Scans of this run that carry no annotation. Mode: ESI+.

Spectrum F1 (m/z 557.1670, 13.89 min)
"Ion m/z","INTENSITY"
"557.162","100.0"
"539.382","30.1"
"227.100","11.1"
"285.054","10.7"
"154.994","7.5"
"211.056","6.8"
"150.052","6.1"
"110.064","5.7"
"149.055","5.7"
"132.007","5.5"

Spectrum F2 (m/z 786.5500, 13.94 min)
"Ion m/z","INTENSITY"
"124.092","100.0"
"495.278","98.4"
"439.214","50.0"
"496.281","31.8"
"551.342","30.3"
"383.150","19.6"
"440.217","11.8"
"552.345","10.9"
"607.406","8.9"
"125.094","6.3"

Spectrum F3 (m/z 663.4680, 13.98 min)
"Ion m/z","INTENSITY"
"495.276","100.0"
"439.213","83.6"
"383.150","57.3"
"327.086","35.5"
"496.280","33.2"
"440.216","23.7"
"551.340","12.5"
"384.153","10.7"
"328.090","5.6"
"552.344","4.0"

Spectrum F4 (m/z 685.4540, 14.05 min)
"Ion m/z","INTENSITY"
"685.451","100.0"
"95.092","1.3"
"336.222","0.9"
"649.493","0.7"
"421.198","0.7"
"185.090","0.6"
"667.697","0.6"
"109.095","0.6"

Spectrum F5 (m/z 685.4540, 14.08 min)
"Ion m/z","INTENSITY"
"685.453","100.0"
"648.521","3.9"
"473.324","3.0"
"548.987","2.2"
"335.234","2.0"
"628.602","1.9"
"358.313","1.8"
"410.264","1.7"
"640.522","1.4"
"388.318","1.2"

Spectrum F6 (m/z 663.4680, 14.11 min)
"Ion m/z","INTENSITY"
"495.281","100.0"
"439.215","88.0"
"383.149","60.4"
"327.086","31.8"
"496.283","30.2"
"440.216","13.8"
"384.154","7.4"
"551.341","7.4"
"497.283","6.8"
"552.350","2.7"

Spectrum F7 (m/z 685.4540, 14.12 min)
"Ion m/z","INTENSITY"
"685.448","100.0"
"648.508","25.3"
"647.510","20.5"
"649.529","4.6"
"461.078","4.0"
"263.138","3.7"
"189.127","3.5"
"261.124","3.1"
"81.073","2.8"
"225.149","2.8"

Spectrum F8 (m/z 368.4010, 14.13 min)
"Ion m/z","INTENSITY"
"368.401","100.0"
"200.208","58.1"
"88.081","14.1"
"102.093","13.2"
"201.212","7.2"
"324.338","6.0"
"256.269","4.3"
"326.980","4.2"
"292.976","4.0"
"116.110","3.4"

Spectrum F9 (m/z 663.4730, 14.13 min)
"Ion m/z","INTENSITY"
"495.280","100.0"
"439.215","58.5"
"383.152","39.1"
"327.089","30.4"
"496.282","23.5"
"440.221","20.0"
"551.340","11.4"
"384.156","5.3"
"328.084","2.6"
"441.210","2.5"

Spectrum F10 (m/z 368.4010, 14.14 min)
"Ion m/z","INTENSITY"
"368.401","100.0"
"200.206","85.3"
"88.079","12.5"
"81.076","9.2"
"267.004","8.3"
"250.972","6.2"
"326.985","6.2"
"165.983","5.8"
"102.096","5.5"
"73.052","4.6"

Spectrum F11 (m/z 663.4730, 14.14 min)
"Ion m/z","INTENSITY"
"495.279","100.0"
"439.215","76.0"
"383.153","54.6"
"496.281","29.1"
"327.087","23.7"
"440.216","22.5"
"551.341","11.5"
"384.157","6.6"
"497.293","4.5"
"328.094","3.6"

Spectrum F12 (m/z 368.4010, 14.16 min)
"Ion m/z","INTENSITY"
"368.403","100.0"
"200.206","50.7"
"201.211","20.8"
"88.079","15.3"
"324.329","11.3"
"102.093","8.9"
"326.972","7.0"
"114.096","6.9"
"327.971","6.3"
"250.978","5.9"

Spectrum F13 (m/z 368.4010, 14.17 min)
"Ion m/z","INTENSITY"
"200.206","100.0"
"368.399","33.0"
"324.332","28.9"
"201.213","22.6"
"88.068","19.9"
"327.987","17.0"
"214.169","16.5"
"229.112","16.5"
"166.990","14.1"
"88.082","13.8"

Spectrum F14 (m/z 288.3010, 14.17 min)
"Ion m/z","INTENSITY"
"88.079","100.0"
"70.070","62.5"
"106.091","58.9"
"288.297","40.2"
"102.096","34.1"
"88.097","13.4"
"270.278","12.3"
"270.296","12.0"
"68.051","6.9"
"107.097","6.1"

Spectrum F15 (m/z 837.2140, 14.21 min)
"Ion m/z","INTENSITY"
"837.215","100.0"
"281.059","1.6"
"355.068","0.6"
"221.101","0.6"
"147.072","0.6"
"283.063","0.5"

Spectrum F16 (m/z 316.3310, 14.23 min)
"Ion m/z","INTENSITY"
"88.080","100.0"
"106.090","87.8"
"316.333","49.4"
"71.089","19.2"
"70.068","17.7"
"102.096","11.2"
"298.330","11.2"
"216.103","9.5"
"170.014","9.2"
"262.113","7.2"

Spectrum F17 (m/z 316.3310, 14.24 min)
"Ion m/z","INTENSITY"
"106.090","100.0"
"88.080","70.2"
"316.331","45.9"
"70.070","13.6"
"169.980","10.8"
"102.095","7.2"
"126.966","7.1"
"240.106","6.1"
"106.056","5.8"
"297.291","5.8"

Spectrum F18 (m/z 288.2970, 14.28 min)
"Ion m/z","INTENSITY"
"88.080","100.0"
"106.091","53.4"
"288.299","42.2"
"70.068","38.2"
"106.083","16.1"
"250.973","11.5"
"270.290","7.9"
"102.097","7.8"
"136.092","7.4"
"213.110","5.9"

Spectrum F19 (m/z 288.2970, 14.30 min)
"Ion m/z","INTENSITY"
"88.079","100.0"
"106.091","94.6"
"70.071","47.1"
"248.996","45.9"
"288.297","29.7"
"268.995","28.6"
"102.095","21.9"
"203.009","21.0"
"250.974","14.0"
"179.005","13.5"

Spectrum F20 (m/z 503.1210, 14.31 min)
"Ion m/z","INTENSITY"
"281.059","100.0"
"147.071","55.4"
"149.051","38.6"
"265.030","32.0"
"326.971","28.7"
"248.997","25.1"
"282.060","24.8"
"73.052","16.3"
"283.056","13.9"
"148.072","12.2"

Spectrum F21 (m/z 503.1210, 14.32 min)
"Ion m/z","INTENSITY"
"281.060","100.0"
"265.028","44.7"
"147.070","40.8"
"149.050","30.8"
"326.975","24.7"
"282.055","15.8"
"73.051","9.9"
"221.092","9.0"
"283.058","8.1"
"248.991","7.4"

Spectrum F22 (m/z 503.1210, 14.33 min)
"Ion m/z","INTENSITY"
"281.057","100.0"
"147.072","88.1"
"265.027","59.1"
"326.974","51.2"
"282.060","49.4"
"149.051","41.3"
"248.997","17.6"
"148.070","16.4"
"283.060","16.1"
"221.091","11.1"

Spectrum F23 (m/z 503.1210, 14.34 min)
"Ion m/z","INTENSITY"
"281.058","100.0"
"147.071","50.0"
"265.030","45.6"
"149.051","40.4"
"326.974","35.6"
"282.062","24.8"
"73.050","16.3"
"221.091","16.0"
"151.050","11.1"
"249.995","9.7"

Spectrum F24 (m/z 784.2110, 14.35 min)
"Ion m/z","INTENSITY"
"784.205","100.0"
"782.210","3.6"
"124.091","1.8"
"495.275","1.5"

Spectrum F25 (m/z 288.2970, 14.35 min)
"Ion m/z","INTENSITY"
"88.079","100.0"
"106.091","35.8"
"288.300","16.2"
"250.974","15.1"
"248.986","14.1"
"70.069","11.1"
"150.065","10.1"
"270.287","9.1"
"107.090","5.6"
"224.926","5.2"

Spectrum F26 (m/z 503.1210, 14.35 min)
"Ion m/z","INTENSITY"
"281.061","100.0"
"147.070","57.6"
"265.028","47.3"
"282.064","35.7"
"149.051","27.0"
"73.051","16.9"
"326.969","14.9"
"221.092","13.5"
"326.988","8.9"
"327.969","8.2"

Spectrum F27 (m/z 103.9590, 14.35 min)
"Ion m/z","INTENSITY"
"93.062","100.0"
"66.047","35.5"
"92.049","34.1"

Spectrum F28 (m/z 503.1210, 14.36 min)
"Ion m/z","INTENSITY"
"281.060","100.0"
"265.024","73.5"
"147.071","41.8"
"326.977","39.4"
"149.051","38.2"
"268.992","23.2"
"147.059","21.5"
"327.967","20.1"
"282.052","17.0"
"250.972","13.4"

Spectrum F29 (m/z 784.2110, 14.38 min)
"Ion m/z","INTENSITY"
"784.206","100.0"
"124.091","7.0"
"495.279","6.1"
"551.335","4.0"
"439.216","2.0"
"782.206","1.5"
"383.156","1.1"
"782.175","1.0"
"543.317","0.9"
"768.877","0.9"

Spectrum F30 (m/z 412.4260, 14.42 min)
"Ion m/z","INTENSITY"
"230.256","100.0"
"212.245","25.2"
"231.258","13.0"
"227.206","8.0"
"213.248","2.9"
"394.415","2.3"
"95.089","2.1"
"116.057","2.0"

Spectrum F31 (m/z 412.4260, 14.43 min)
"Ion m/z","INTENSITY"
"230.255","100.0"
"212.244","23.2"
"231.259","11.4"
"227.207","7.2"
"213.249","2.8"
"394.413","2.5"
"95.089","2.2"

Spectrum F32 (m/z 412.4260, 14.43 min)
"Ion m/z","INTENSITY"
"230.255","100.0"
"212.244","24.3"
"231.259","11.8"
"227.208","9.6"
"213.247","3.9"
"394.413","3.2"

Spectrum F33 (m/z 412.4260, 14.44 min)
"Ion m/z","INTENSITY"
"230.255","100.0"
"212.245","26.1"
"231.259","12.0"
"227.208","11.1"
"394.415","2.4"
"213.249","2.3"
"95.090","2.1"

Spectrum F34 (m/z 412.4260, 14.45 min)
"Ion m/z","INTENSITY"
"230.255","100.0"
"212.244","25.3"
"231.258","10.7"
"227.207","9.9"
"213.249","2.8"

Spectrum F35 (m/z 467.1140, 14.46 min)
"Ion m/z","INTENSITY"
"467.115","100.0"
"241.250","4.2"
"240.234","3.9"
"200.248","3.5"
"299.322","2.9"
"407.176","2.8"
"230.259","2.6"
"267.158","2.0"
"71.087","1.9"
"298.312","1.6"

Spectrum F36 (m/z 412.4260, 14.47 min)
"Ion m/z","INTENSITY"
"230.255","100.0"
"212.244","29.8"
"231.259","14.6"
"227.208","8.8"
"213.246","3.7"
"226.225","3.0"
"394.411","2.2"

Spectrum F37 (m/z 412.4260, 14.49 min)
"Ion m/z","INTENSITY"
"230.255","100.0"
"212.245","22.7"
"231.258","12.8"
"227.208","7.3"
"394.410","3.4"
"213.252","2.5"
"116.055","2.2"
"95.088","2.1"

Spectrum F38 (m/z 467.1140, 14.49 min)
"Ion m/z","INTENSITY"
"467.113","100.0"
"270.289","5.7"
"174.151","4.0"
"202.053","3.7"
"200.243","3.4"
"93.057","2.9"
"298.318","2.4"
"448.156","2.0"
"350.121","1.8"
"243.257","1.7"

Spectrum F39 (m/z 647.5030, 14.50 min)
"Ion m/z","INTENSITY"
"647.501","100.0"
"335.229","11.6"
"391.255","2.7"
"336.231","2.7"
"121.103","0.8"
"392.260","0.7"
"313.288","0.7"
"81.074","0.5"

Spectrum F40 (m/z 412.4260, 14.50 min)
"Ion m/z","INTENSITY"
"230.254","100.0"
"212.244","31.8"
"227.207","16.0"
"231.258","10.4"
"116.055","6.1"
"213.251","4.7"
"226.215","4.5"
"95.089","3.3"
"88.025","2.2"

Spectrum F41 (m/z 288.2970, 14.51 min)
"Ion m/z","INTENSITY"
"88.080","100.0"
"106.090","88.4"
"70.067","30.5"
"270.288","22.0"
"164.110","9.1"
"150.074","6.9"
"71.088","6.3"
"178.965","6.3"
"250.977","5.9"
"107.094","5.6"

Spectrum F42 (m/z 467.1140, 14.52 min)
"Ion m/z","INTENSITY"
"467.116","100.0"
"200.244","9.3"
"298.315","9.1"
"449.317","5.9"
"258.249","4.4"
"299.319","3.7"
"177.075","2.8"
"324.039","2.1"
"349.053","2.0"
"109.105","1.9"

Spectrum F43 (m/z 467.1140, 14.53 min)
"Ion m/z","INTENSITY"
"467.110","100.0"
"88.078","8.0"
"298.301","7.9"
"91.057","6.7"
"408.191","5.8"
"98.097","5.5"
"390.081","5.5"
"200.244","5.0"
"270.285","4.9"
"298.326","3.7"

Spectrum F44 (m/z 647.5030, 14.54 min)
"Ion m/z","INTENSITY"
"647.502","100.0"
"335.229","62.0"
"336.233","9.0"
"313.284","4.9"
"391.256","4.6"
"535.367","2.5"
"81.074","1.7"
"337.239","1.7"
"109.106","1.5"
"85.105","1.3"

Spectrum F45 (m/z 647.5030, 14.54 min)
"Ion m/z","INTENSITY"
"647.502","100.0"
"335.229","71.3"
"391.255","10.2"
"336.236","8.2"
"95.088","3.4"
"313.281","3.4"
"336.217","2.9"
"81.071","2.8"
"225.100","2.1"
"251.111","2.0"

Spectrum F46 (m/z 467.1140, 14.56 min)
"Ion m/z","INTENSITY"
"200.241","100.0"
"467.115","95.4"
"298.318","90.9"
"245.048","48.3"
"139.076","32.4"
"432.299","29.6"
"126.135","27.9"
"193.001","22.7"
"241.047","21.0"
"155.864","17.6"

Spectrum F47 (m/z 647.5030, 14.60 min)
"Ion m/z","INTENSITY"
"647.500","100.0"
"335.229","20.4"
"391.256","5.9"
"336.235","3.2"
"95.091","2.1"
"313.278","1.8"
"225.101","1.2"
"121.106","1.1"
"337.239","1.1"
"107.090","0.9"

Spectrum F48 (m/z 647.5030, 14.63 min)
"Ion m/z","INTENSITY"
"647.502","100.0"
"335.228","30.6"
"391.256","6.5"
"336.229","3.4"
"313.280","2.9"
"225.094","2.4"
"95.090","1.8"
"137.136","1.5"
"81.071","1.4"
"107.092","1.4"

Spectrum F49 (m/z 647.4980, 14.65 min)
"Ion m/z","INTENSITY"
"647.500","100.0"
"335.230","54.2"
"391.259","6.4"
"336.233","6.0"
"187.080","4.9"
"225.096","4.7"
"95.092","3.9"
"107.090","3.6"
"81.075","3.3"
"109.107","3.1"

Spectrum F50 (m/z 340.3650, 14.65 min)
"Ion m/z","INTENSITY"
"340.366","100.0"
"88.079","55.7"
"102.095","30.8"
"95.091","16.4"
"85.100","15.7"
"116.110","15.4"
"126.099","15.4"
"115.056","13.7"
"85.108","13.0"
"100.080","9.9"

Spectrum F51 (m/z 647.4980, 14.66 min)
"Ion m/z","INTENSITY"
"647.503","100.0"
"335.229","66.6"
"391.256","11.2"
"336.230","9.1"
"225.099","8.1"
"81.074","7.8"
"109.107","7.6"
"187.080","7.5"
"121.105","4.9"
"137.134","4.0"

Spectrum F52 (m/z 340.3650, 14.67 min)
"Ion m/z","INTENSITY"
"88.080","100.0"
"340.368","78.2"
"102.095","39.5"
"111.119","19.0"
"93.076","18.4"
"208.015","14.5"
"130.133","11.1"
"116.113","10.0"
"69.073","9.6"
"81.075","8.5"

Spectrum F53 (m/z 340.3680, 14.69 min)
"Ion m/z","INTENSITY"
"340.370","100.0"
"88.078","40.4"
"74.064","14.1"
"69.074","10.7"
"116.114","10.7"
"102.092","9.7"
"151.147","7.8"
"83.082","6.8"
"107.090","6.6"
"313.142","6.6"

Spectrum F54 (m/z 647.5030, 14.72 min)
"Ion m/z","INTENSITY"
"647.503","100.0"
"335.227","72.9"
"391.255","32.4"
"225.098","25.8"
"81.074","23.8"
"119.089","17.8"
"109.105","17.1"
"187.081","16.8"
"95.091","16.5"
"159.088","14.3"

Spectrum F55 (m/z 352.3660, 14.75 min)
"Ion m/z","INTENSITY"
"352.367","100.0"
"86.101","25.1"
"170.161","2.6"
"142.127","1.7"
"156.147","1.7"
"87.103","1.6"
"84.084","0.9"
"140.109","0.7"
"112.078","0.7"
"170.983","0.6"

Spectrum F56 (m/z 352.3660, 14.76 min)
"Ion m/z","INTENSITY"
"352.366","100.0"
"86.100","29.7"
"87.102","2.1"
"170.159","1.6"
"84.085","1.2"
"140.113","1.2"
"142.129","1.0"
"156.142","0.9"
"112.081","0.8"
"95.088","0.7"

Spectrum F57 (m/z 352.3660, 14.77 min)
"Ion m/z","INTENSITY"
"352.366","100.0"
"86.100","23.7"
"142.128","3.0"
"140.113","1.9"
"156.141","1.8"
"112.081","1.6"
"84.087","0.8"
"87.104","0.8"
"170.157","0.6"

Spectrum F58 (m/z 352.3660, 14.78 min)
"Ion m/z","INTENSITY"
"352.368","100.0"
"86.100","29.0"
"181.166","1.5"
"270.073","1.3"
"202.068","1.2"
"156.150","1.0"
"213.008","0.9"
"87.105","0.9"
"142.131","0.9"
"128.161","0.8"

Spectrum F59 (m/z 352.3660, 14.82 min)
"Ion m/z","INTENSITY"
"352.366","100.0"
"86.100","26.4"
"312.329","5.4"
"120.912","5.2"
"210.140","4.9"
"112.080","2.4"
"281.302","2.3"
"73.046","2.3"
"170.987","2.3"
"156.146","2.0"

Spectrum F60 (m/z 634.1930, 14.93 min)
"Ion m/z","INTENSITY"
"634.187","100.0"
"244.268","3.8"
"621.136","2.7"
"135.124","2.7"
"441.076","2.0"
"544.301","1.7"
"153.130","1.6"
"377.367","1.6"
"422.264","1.6"
"506.535","1.6"

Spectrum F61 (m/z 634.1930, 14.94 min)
"Ion m/z","INTENSITY"
"634.186","100.0"
"147.072","4.2"
"254.285","2.9"
"202.053","2.0"
"95.089","2.0"
"372.383","1.9"
"506.307","1.8"
"244.269","1.7"
"575.562","1.6"
"621.827","1.4"

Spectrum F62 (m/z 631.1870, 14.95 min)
"Ion m/z","INTENSITY"
"631.187","100.0"
"209.027","0.5"

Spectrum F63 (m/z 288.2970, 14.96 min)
"Ion m/z","INTENSITY"
"88.079","100.0"
"106.091","72.8"
"70.071","34.0"
"226.255","20.7"
"270.287","14.2"
"102.095","13.8"
"205.025","9.8"
"124.091","9.6"
"250.979","9.1"
"127.048","8.9"

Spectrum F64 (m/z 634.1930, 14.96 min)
"Ion m/z","INTENSITY"
"634.186","100.0"
"632.559","4.9"
"271.241","3.3"
"147.066","3.2"
"183.151","3.0"
"632.199","3.0"
"244.283","2.6"
"183.104","2.6"
"402.323","2.6"
"589.475","2.4"

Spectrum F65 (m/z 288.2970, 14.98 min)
"Ion m/z","INTENSITY"
"88.081","100.0"
"106.089","78.7"
"70.070","66.8"
"147.100","11.4"
"252.960","8.2"
"270.276","8.1"
"171.015","8.0"
"71.093","7.5"
"168.162","7.0"
"250.974","6.4"

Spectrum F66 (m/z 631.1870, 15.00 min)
"Ion m/z","INTENSITY"
"631.187","100.0"
"123.073","3.3"
"474.399","2.9"
"95.091","2.3"
"209.034","1.6"
"454.284","1.6"
"101.074","1.5"
"283.056","1.4"
"269.019","1.4"
"376.291","1.3"

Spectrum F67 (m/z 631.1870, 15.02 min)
"Ion m/z","INTENSITY"
"631.188","100.0"
"582.608","6.8"
"337.277","6.1"
"79.060","3.3"
"283.054","3.1"
"112.123","2.9"
"266.167","2.9"
"135.127","2.7"
"613.497","2.7"
"145.100","2.6"

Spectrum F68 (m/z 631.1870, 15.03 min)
"Ion m/z","INTENSITY"
"631.187","100.0"
"196.134","7.0"
"275.236","7.0"
"615.425","5.6"
"375.248","5.5"
"169.050","5.2"
"513.441","5.1"
"147.126","4.8"
"613.424","4.5"
"204.028","3.6"

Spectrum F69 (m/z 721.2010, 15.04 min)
"Ion m/z","INTENSITY"
"721.199","100.0"
"85.106","2.0"
"407.368","1.6"
"214.046","1.5"
"495.289","1.1"
"437.127","0.8"
"147.068","0.7"
"357.082","0.6"
"191.114","0.6"
"209.168","0.6"

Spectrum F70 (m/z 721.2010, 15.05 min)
"Ion m/z","INTENSITY"
"721.198","100.0"
"580.394","2.5"
"123.121","2.1"
"357.105","1.8"
"549.163","1.7"
"143.148","1.6"
"713.917","1.4"
"551.335","1.3"
"317.228","1.3"
"719.654","1.3"

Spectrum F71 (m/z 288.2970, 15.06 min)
"Ion m/z","INTENSITY"
"88.079","100.0"
"106.090","98.3"
"70.070","42.1"
"270.293","38.3"
"288.297","34.6"
"102.097","16.7"
"160.078","11.8"
"89.078","10.1"
"250.972","9.8"
"85.109","7.7"

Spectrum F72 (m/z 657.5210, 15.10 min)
"Ion m/z","INTENSITY"
"657.523","100.0"
"319.224","2.5"
"648.870","1.3"
"339.298","1.1"
"545.420","0.9"
"375.270","0.7"
"320.221","0.7"
"105.020","0.6"
"641.501","0.6"
"376.256","0.6"

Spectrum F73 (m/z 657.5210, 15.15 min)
"Ion m/z","INTENSITY"
"657.521","100.0"
"319.234","12.5"
"375.262","2.9"
"376.265","2.7"
"149.136","1.8"
"339.298","1.8"
"655.915","1.7"
"545.414","1.4"
"644.921","1.3"
"337.275","1.3"

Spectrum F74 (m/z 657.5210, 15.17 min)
"Ion m/z","INTENSITY"
"657.523","100.0"
"319.235","9.9"
"375.259","4.1"
"301.226","4.0"
"107.087","4.0"
"317.223","3.5"
"314.139","3.3"
"339.292","2.5"
"320.240","2.4"
"151.152","2.3"

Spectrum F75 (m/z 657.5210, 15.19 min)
"Ion m/z","INTENSITY"
"657.524","100.0"
"319.233","15.5"
"375.262","6.7"
"339.296","5.5"
"394.078","3.9"
"109.105","3.8"
"320.238","3.3"
"97.104","2.8"
"644.937","2.4"
"568.557","2.4"

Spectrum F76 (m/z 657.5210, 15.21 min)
"Ion m/z","INTENSITY"
"657.517","100.0"
"319.234","10.3"
"375.266","3.0"
"545.403","2.4"
"652.973","2.1"
"109.106","1.4"
"320.214","1.3"
"94.074","1.3"
"587.409","1.2"
"375.054","1.1"

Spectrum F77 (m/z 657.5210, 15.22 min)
"Ion m/z","INTENSITY"
"657.521","100.0"
"375.256","10.2"
"319.232","8.3"
"339.295","4.5"
"545.400","2.0"
"95.090","1.6"
"545.438","1.5"
"335.258","1.4"
"69.075","1.2"
"376.251","1.2"

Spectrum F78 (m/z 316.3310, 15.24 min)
"Ion m/z","INTENSITY"
"316.328","100.0"
"88.081","73.9"
"106.087","32.5"
"70.072","21.1"
"194.991","15.7"
"85.107","15.3"
"207.109","8.7"
"106.098","8.0"
"298.336","7.4"
"71.087","6.6"

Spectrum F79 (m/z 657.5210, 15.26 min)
"Ion m/z","INTENSITY"
"657.524","100.0"
"319.232","15.0"
"375.257","9.3"
"339.296","4.0"
"376.260","3.1"
"79.060","2.5"
"373.364","2.4"
"655.475","2.3"
"545.384","1.9"
"247.253","1.8"

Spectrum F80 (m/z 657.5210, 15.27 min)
"Ion m/z","INTENSITY"
"657.525","100.0"
"319.233","15.0"
"375.249","5.0"
"375.278","3.5"
"167.086","2.2"
"376.257","1.9"
"417.101","1.9"
"119.091","1.9"
"545.382","1.8"
"302.230","1.7"

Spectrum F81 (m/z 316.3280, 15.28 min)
"Ion m/z","INTENSITY"
"88.080","100.0"
"106.088","54.9"
"272.304","28.3"
"298.319","24.1"
"89.083","11.3"
"179.159","9.9"
"271.292","8.1"
"95.095","7.1"
"122.063","7.1"
"133.083","7.1"

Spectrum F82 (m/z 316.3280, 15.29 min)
"Ion m/z","INTENSITY"
"88.081","100.0"
"316.328","74.8"
"106.088","47.0"
"70.070","24.7"
"102.097","12.5"
"85.103","11.7"
"300.317","8.2"
"173.127","7.7"
"214.122","7.7"
"298.319","7.7"

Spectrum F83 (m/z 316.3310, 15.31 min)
"Ion m/z","INTENSITY"
"88.079","100.0"
"106.087","41.7"
"107.085","28.4"
"70.069","20.5"
"85.103","9.8"
"174.123","5.5"
"71.088","5.3"
"119.922","5.3"
"298.311","5.1"
"98.997","4.9"

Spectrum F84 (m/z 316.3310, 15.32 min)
"Ion m/z","INTENSITY"
"88.080","100.0"
"106.090","56.4"
"316.330","54.7"
"298.320","33.1"
"70.069","12.6"
"85.106","9.5"
"161.015","7.3"
"255.013","6.7"
"114.983","6.5"
"130.078","6.3"

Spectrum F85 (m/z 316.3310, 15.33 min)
"Ion m/z","INTENSITY"
"88.081","100.0"
"106.092","92.9"
"70.068","63.4"
"85.103","17.9"
"119.094","15.5"
"298.319","14.2"
"89.084","11.8"
"102.094","11.5"
"89.073","10.1"
"104.099","9.8"

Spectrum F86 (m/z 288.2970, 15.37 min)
"Ion m/z","INTENSITY"
"88.080","100.0"
"288.297","79.2"
"106.092","60.2"
"70.069","59.7"
"196.222","47.9"
"102.094","23.1"
"248.997","20.6"
"270.295","15.0"
"203.017","13.4"
"107.096","11.7"

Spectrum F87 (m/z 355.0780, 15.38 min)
"Ion m/z","INTENSITY"
"250.977","100.0"
"73.050","55.4"
"267.014","50.1"
"268.985","43.0"
"252.980","22.4"
"88.024","14.6"
"116.059","14.6"
"268.013","14.2"
"251.972","11.4"
"252.951","10.8"

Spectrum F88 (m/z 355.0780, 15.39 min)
"Ion m/z","INTENSITY"
"250.978","100.0"
"267.004","52.5"
"73.050","37.2"
"116.060","26.8"
"254.952","25.7"
"88.081","23.2"
"252.951","22.8"
"88.025","22.3"
"268.983","19.4"
"251.976","17.2"

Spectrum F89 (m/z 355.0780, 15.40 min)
"Ion m/z","INTENSITY"
"116.053","100.0"
"73.052","93.1"
"250.975","81.1"
"267.008","63.4"
"73.045","57.6"
"268.991","45.6"
"116.062","28.2"
"252.954","22.7"
"254.957","18.6"
"252.977","18.2"

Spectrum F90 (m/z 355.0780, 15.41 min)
"Ion m/z","INTENSITY"
"250.974","100.0"
"73.050","92.3"
"251.974","46.5"
"252.960","31.3"
"271.984","27.1"
"192.983","15.3"
"268.014","14.9"
"88.027","12.2"
"135.051","11.3"
"179.966","11.3"

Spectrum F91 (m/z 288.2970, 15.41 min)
"Ion m/z","INTENSITY"
"106.090","100.0"
"88.080","99.0"
"248.994","62.5"
"250.978","34.0"
"71.087","33.8"
"288.296","33.1"
"70.068","30.7"
"102.094","28.8"
"249.997","22.8"
"270.286","18.0"

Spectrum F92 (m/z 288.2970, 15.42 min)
"Ion m/z","INTENSITY"
"88.081","100.0"
"106.091","80.4"
"288.298","32.3"
"102.097","30.8"
"70.068","24.6"
"252.955","15.9"
"222.944","11.4"
"205.021","10.9"
"178.967","10.0"
"254.934","9.0"

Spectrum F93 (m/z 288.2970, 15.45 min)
"Ion m/z","INTENSITY"
"88.082","100.0"
"106.091","89.6"
"288.294","39.4"
"70.068","24.4"
"203.008","16.6"
"102.095","15.6"
"205.019","9.8"
"85.100","8.7"
"97.951","6.7"
"270.278","6.5"

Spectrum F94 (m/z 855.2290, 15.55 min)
"Ion m/z","INTENSITY"
"855.226","100.0"
"853.595","0.9"
"814.243","0.6"

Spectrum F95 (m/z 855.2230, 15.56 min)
"Ion m/z","INTENSITY"
"855.227","100.0"
"617.381","1.1"
"283.053","0.7"
"840.737","0.6"
"281.057","0.6"

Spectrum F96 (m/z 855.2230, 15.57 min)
"Ion m/z","INTENSITY"
"855.226","100.0"
"189.029","0.9"
"841.560","0.8"
"519.359","0.5"
"631.940","0.5"

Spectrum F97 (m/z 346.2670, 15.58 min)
"Ion m/z","INTENSITY"
"346.266","100.0"
"149.034","39.3"
"162.042","21.3"
"150.039","10.8"
"109.015","3.5"
"148.025","3.4"
"136.027","2.4"
"151.031","1.6"
"163.044","1.6"
"176.059","1.5"

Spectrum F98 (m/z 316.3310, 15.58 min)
"Ion m/z","INTENSITY"
"106.091","100.0"
"88.080","55.6"
"298.338","12.6"
"85.103","8.5"
"70.067","7.8"
"271.116","7.1"
"289.700","6.8"
"175.140","6.5"
"68.049","5.1"
"102.096","5.0"

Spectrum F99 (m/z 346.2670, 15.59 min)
"Ion m/z","INTENSITY"
"346.266","100.0"
"149.035","44.9"
"162.043","23.9"
"150.041","7.0"
"163.048","3.0"
"109.014","2.7"
"148.027","2.5"
"136.026","2.3"
"151.034","1.7"
"108.007","1.2"

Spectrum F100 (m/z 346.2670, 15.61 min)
"Ion m/z","INTENSITY"
"346.266","100.0"
"149.035","40.3"
"162.043","23.4"
"150.042","10.4"
"109.015","4.5"
"136.025","3.1"
"163.046","3.0"
"148.027","1.8"
"176.059","1.5"
"151.044","1.5"
